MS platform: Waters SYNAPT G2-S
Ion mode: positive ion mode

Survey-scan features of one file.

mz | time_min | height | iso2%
799.590 | 13.29 | 2.4e2 | -
329.250 | 13.29 | 4.6e2 | -
969.734 | 13.29 | 3.8e2 | -
355.283 | 13.29 | 3.5e2 | -
228.232 | 13.29 | 3.3e2 | -
615.318 | 13.29 | 3.2e2 | -
774.593 | 13.29 | 2.6e2 | -
399.325 | 13.29 | 2.5e2 | -
914.710 | 13.29 | 2.4e2 | -
931.740 | 13.29 | 2.3e2 | -
616.499 | 13.30 | 3.4e2 | -
686.554 | 13.30 | 3.1e2 | -
324.326 | 13.30 | 2.8e2 | -
794.682 | 13.31 | 4.9e2 | -
780.669 | 13.31 | 4.6e2 | -
937.746 | 13.31 | 4.3e2 | -
491.373 | 13.31 | 3.2e2 | -
913.756 | 13.31 | 2.8e2 | -
818.620 | 13.31 | 2.4e2 | -
731.434 | 13.31 | 2.3e2 | -
819.588 | 13.31 | 2.2e2 | -
419.317 | 13.31 | 2.2e2 | -
304.300 | 13.31 | 4.6e2 | -
393.302 | 13.31 | 4.2e2 | -
954.721 | 13.31 | 3.4e2 | -
327.233 | 13.31 | 2.6e2 | -
483.368 | 13.31 | 2.6e2 | -
1159.813 | 13.31 | 2.5e2 | -
955.749 | 13.31 | 2.5e2 | -
805.579 | 13.31 | 2.5e2 | -
497.391 | 13.31 | 2.3e2 | -
449.383 | 13.31 | 4.1e2 | -
341.094 | 13.31 | 3.5e2 | -
790.589 | 13.31 | 3.3e2 | -
783.573 | 13.31 | 3.3e2 | -
811.601 | 13.31 | 3.3e2 | -
523.601 | 13.31 | 2.7e2 | -
717.560 | 13.31 | 2.3e2 | -
827.638 | 13.31 | 2.1e2 | -
945.712 | 13.32 | 3.8e2 | -
672.525 | 13.32 | 3.7e2 | -
449.375 | 13.32 | 3.3e2 | -
989.685 | 13.32 | 3.0e2 | -
760.588 | 13.32 | 2.6e2 | -
859.572 | 13.32 | 2.3e2 | -
1009.753 | 13.32 | 2.2e2 | -
938.754 | 13.32 | 2.1e2 | -
329.316 | 13.32 | 4.2e2 | -
584.469 | 13.32 | 4.0e2 | -
823.646 | 13.32 | 3.0e2 | -
933.715 | 13.32 | 2.7e2 | -
947.800 | 13.32 | 2.7e2 | -
469.327 | 13.32 | 2.3e2 | -
899.663 | 13.32 | 2.2e2 | -
429.318 | 13.32 | 4.9e2 | -
600.464 | 13.32 | 4.1e2 | -
787.579 | 13.32 | 3.2e2 | -
326.378 | 13.32 | 3.0e2 | -
641.508 | 13.32 | 2.5e2 | -
859.696 | 13.32 | 2.5e2 | -
991.728 | 13.32 | 2.4e2 | -
941.680 | 13.33 | 3.8e2 | -
799.567 | 13.33 | 3.6e2 | -
381.254 | 13.33 | 2.9e2 | -
859.598 | 13.33 | 2.8e2 | -
759.570 | 13.33 | 2.4e2 | -
984.739 | 13.33 | 2.1e2 | -
909.704 | 13.33 | 4.6e2 | -
591.499 | 13.33 | 4.5e2 | -
139.124 | 13.33 | 3.1e2 | -
955.756 | 13.33 | 2.7e2 | -
642.512 | 13.33 | 2.7e2 | -
162.063 | 13.33 | 2.2e2 | -
228.232 | 13.34 | 3.1e2 | -
815.601 | 13.34 | 3.1e2 | -
818.577 | 13.34 | 3.0e2 | -
959.710 | 13.34 | 2.7e2 | -
441.318 | 13.34 | 2.7e2 | -
772.616 | 13.34 | 2.5e2 | -
829.583 | 13.34 | 2.5e2 | -
803.592 | 13.34 | 2.5e2 | -
628.499 | 13.34 | 5.0e2 | -
973.683 | 13.34 | 3.4e2 | -
813.610 | 13.34 | 3.1e2 | -
871.592 | 13.34 | 2.5e2 | -
853.651 | 13.34 | 2.3e2 | -
284.296 | 13.34 | 4.9e2 | -
785.588 | 13.34 | 4.5e2 | -
913.728 | 13.34 | 4.2e2 | -
955.680 | 13.34 | 3.2e2 | -
443.335 | 13.34 | 2.4e2 | -
523.603 | 13.35 | 4.7e2 | -
507.368 | 13.35 | 4.2e2 | -
789.592 | 13.35 | 3.6e2 | -
787.606 | 13.35 | 3.3e2 | -
936.728 | 13.35 | 3.0e2 | -
523.472 | 13.35 | 2.9e2 | -
747.571 | 13.35 | 2.8e2 | -
730.932 | 13.35 | 2.2e2 | -
819.647 | 13.35 | 3.9e2 | -
